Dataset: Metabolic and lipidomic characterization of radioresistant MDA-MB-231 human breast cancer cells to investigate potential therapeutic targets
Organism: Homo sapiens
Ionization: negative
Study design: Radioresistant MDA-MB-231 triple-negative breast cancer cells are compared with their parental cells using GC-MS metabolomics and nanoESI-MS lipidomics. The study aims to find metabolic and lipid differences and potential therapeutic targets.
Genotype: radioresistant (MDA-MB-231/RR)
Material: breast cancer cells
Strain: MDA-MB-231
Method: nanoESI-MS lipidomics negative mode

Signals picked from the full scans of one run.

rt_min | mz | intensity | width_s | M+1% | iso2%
1.72 | 818.3 | 7.1e3 | 3 | - | -
1.72 | 887.6 | 6.4e3 | 4 | - | -
1.72 | 615.0 | 4.0e3 | 10 | - | -
1.72 | 558.1 | 4.0e3 | 7 | - | -
1.72 | 861.5 | 4.0e3 | 12 | - | -
1.72 | 864.6 | 3.9e3 | 8 | 68 | -
1.72 | 773.5 | 3.9e3 | 4 | - | -
1.72 | 637.9 | 3.2e3 | 5 | - | -
1.72 | 588.0 | 5.9e3 | 14 | - | -
1.72 | 758.0 | 5.4e3 | 3 | - | -
1.72 | 589.0 | 5.0e3 | 11 | - | -
1.72 | 633.1 | 4.9e3 | 6 | - | -
1.72 | 580.4 | 4.4e3 | 3 | - | -
1.72 | 599.1 | 3.5e3 | 9 | - | -
1.72 | 820.4 | 3.2e3 | 5 | - | -
1.72 | 1038.5 | 3.2e3 | 14 | - | -
1.72 | 626.5 | 3.1e3 | 2 | - | -
1.72 | 587.7 | 5.4e3 | 6 | - | -
1.72 | 831.7 | 4.3e3 | 5 | - | -
1.72 | 744.5 | 4.3e3 | 3 | - | -
1.72 | 508.6 | 3.2e3 | 5 | - | -
1.72 | 609.3 | 6.6e3 | 7 | - | -
1.72 | 886.6 | 5.7e3 | 3 | - | -
1.72 | 615.5 | 4.9e3 | 2 | - | -
1.72 | 568.4 | 4.9e3 | 1 | - | -
1.72 | 835.5 | 4.8e3 | 8 | - | -
1.72 | 775.6 | 4.6e3 | 3 | - | -
1.72 | 1067.7 | 4.4e3 | 7 | - | -
1.72 | 552.1 | 4.1e3 | 3 | - | -
1.72 | 1012.4 | 3.5e3 | 4 | - | -
1.72 | 1088.7 | 3.1e3 | 2 | - | -
1.73 | 582.6 | 6.5e3 | 4 | - | -
1.73 | 583.6 | 6.2e3 | 5 | - | -
1.73 | 630.1 | 4.1e3 | 2 | - | -
1.73 | 654.2 | 3.3e3 | 2 | - | -
1.73 | 583.9 | 7.2e3 | 6 | - | -
1.73 | 557.0 | 5.3e3 | 7 | - | -
1.73 | 836.4 | 4.2e3 | 10 | - | -
1.73 | 557.0 | 4.0e3 | 1 | - | -
1.73 | 618.7 | 3.3e3 | 7 | - | -
1.73 | 1012.5 | 3.2e3 | 6 | - | -
1.73 | 553.1 | 3.2e3 | 8 | - | -
1.73 | 598.1 | 5.8e3 | 4 | - | -
1.73 | 1062.7 | 4.2e3 | 7 | - | -
1.73 | 791.3 | 3.7e3 | 9 | - | -
1.73 | 1055.7 | 3.1e3 | 2 | - | -
1.73 | 557.6 | 3.1e3 | 6 | - | -
1.73 | 559.1 | 7.3e3 | 4 | - | -
1.73 | 576.0 | 5.7e3 | 5 | - | -
1.73 | 1040.6 | 3.7e3 | 10 | - | -
1.73 | 1058.9 | 3.1e3 | 7 | - | -
1.73 | 809.3 | 6.2e3 | 10 | - | -
1.73 | 863.6 | 5.7e3 | 6 | - | -
1.73 | 593.2 | 4.1e3 | 4 | - | -
1.73 | 618.1 | 4.0e3 | 7 | - | -
1.73 | 624.0 | 3.7e3 | 8 | - | -
1.74 | 614.1 | 5.7e3 | 4 | - | -
1.74 | 600.5 | 4.0e3 | 2 | - | -
1.74 | 626.3 | 3.9e3 | 2 | - | -
1.74 | 540.2 | 3.6e3 | 7 | - | -
1.74 | 622.2 | 3.1e3 | 5 | - | -
1.74 | 616.4 | 5.7e3 | 3 | - | -
1.74 | 883.5 | 3.8e3 | 8 | - | -
1.74 | 1069.0 | 3.4e3 | 7 | 83 | -
1.74 | 569.2 | 3.3e3 | 2 | - | -
1.74 | 605.0 | 3.3e3 | 6 | - | -
1.74 | 631.6 | 3.1e3 | 2 | - | -
1.74 | 748.6 | 6.0e3 | 5 | - | -
1.74 | 719.6 | 4.8e3 | 3 | - | -
1.74 | 607.4 | 4.5e3 | 2 | - | -
1.74 | 888.6 | 3.6e3 | 8 | 66 | -
1.74 | 510.7 | 3.4e3 | 8 | - | -
1.74 | 625.1 | 3.1e3 | 4 | - | -
1.74 | 885.9 | 7.0e3 | 1 | - | -
1.74 | 561.6 | 6.8e3 | 4 | - | -
1.74 | 761.4 | 6.7e3 | 6 | - | -
1.74 | 567.0 | 5.7e3 | 3 | - | -
1.74 | 552.4 | 3.8e3 | 1 | - | -
1.74 | 774.5 | 3.8e3 | 9 | - | -
1.74 | 1039.7 | 3.6e3 | 9 | - | -
1.74 | 1037.9 | 3.6e3 | 5 | - | -
1.75 | 886.6 | 6.2e3 | 3 | - | -
1.75 | 630.1 | 4.8e3 | 6 | - | -
1.75 | 1076.5 | 3.7e3 | 4 | - | -
1.75 | 716.5 | 3.3e3 | 7 | - | -
1.75 | 1088.2 | 3.1e3 | 12 | - | -
1.75 | 761.2 | 7.1e3 | 11 | - | -
1.75 | 722.5 | 5.1e3 | 1 | - | -
1.75 | 632.1 | 5.0e3 | 12 | - | -
1.75 | 538.1 | 5.0e3 | 9 | - | -
1.75 | 655.9 | 3.4e3 | 2 | - | -
1.75 | 598.5 | 3.2e3 | 2 | - | -
1.75 | 834.8 | 3.2e3 | 2 | - | -
1.75 | 644.1 | 3.1e3 | 9 | - | -
1.75 | 596.3 | 6.8e3 | 4 | 63 | -
1.75 | 758.2 | 5.6e3 | 19 | - | -
1.75 | 615.2 | 5.6e3 | 11 | - | -
1.75 | 807.0 | 4.7e3 | 1 | - | -
1.75 | 818.3 | 7.1e3 | 3 | - | -
1.75 | 583.8 | 5.7e3 | 1 | - | -
